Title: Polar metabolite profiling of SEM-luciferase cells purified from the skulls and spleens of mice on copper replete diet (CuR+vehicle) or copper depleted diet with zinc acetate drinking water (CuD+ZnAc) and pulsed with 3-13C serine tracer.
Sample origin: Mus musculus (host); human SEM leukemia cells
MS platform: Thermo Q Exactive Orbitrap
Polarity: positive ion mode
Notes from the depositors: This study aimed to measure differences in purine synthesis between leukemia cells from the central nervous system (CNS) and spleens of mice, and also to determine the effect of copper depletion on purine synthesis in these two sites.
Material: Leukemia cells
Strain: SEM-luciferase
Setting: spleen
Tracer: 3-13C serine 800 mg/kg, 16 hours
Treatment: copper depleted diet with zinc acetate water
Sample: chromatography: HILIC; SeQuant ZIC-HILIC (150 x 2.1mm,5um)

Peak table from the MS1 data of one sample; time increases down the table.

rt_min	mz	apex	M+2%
0.70	648.371	1.2e5	-
0.70	95.060	9.8e4	-
0.72	328.991	1.1e5	-
0.72	234.181	1.1e5	-
0.72	137.096	9.7e4	-
0.72	272.178	9.7e4	-
0.72	766.500	9.6e4	-
0.72	354.136	9.0e4	-
0.72	99.091	8.9e4	-
0.72	116.143	8.3e4	-
0.74	180.174	7.5e4	-
0.76	647.380	2.1e5	-
0.76	183.137	9.5e4	-
0.76	411.133	8.7e4	-
0.78	651.438	1.0e5	-
0.78	140.106	9.4e4	-
0.78	411.336	9.3e4	-
0.78	214.226	9.1e4	-
0.78	212.126	8.5e4	-
0.80	208.131	8.1e4	-
0.81	282.269	1.1e5	-
0.81	86.060	1.0e5	-
0.81	686.406	9.2e4	-
0.81	215.180	9.2e4	-
0.81	299.062	8.9e4	-
0.83	301.078	1.3e5	-
0.83	675.643	1.2e5	-
0.83	432.255	1.1e5	-
0.83	388.250	1.0e5	-
0.83	472.334	9.3e4	-
0.85	152.034	1.0e5	-
0.85	196.096	9.2e4	-
0.85	680.401	9.1e4	-
0.85	270.235	9.1e4	-
0.85	303.216	8.2e4	-
0.85	116.126	8.2e4	-
0.87	220.130	8.9e4	-
0.89	302.184	1.1e5	-
0.89	188.127	9.7e4	-
0.91	127.086	1.4e5	-
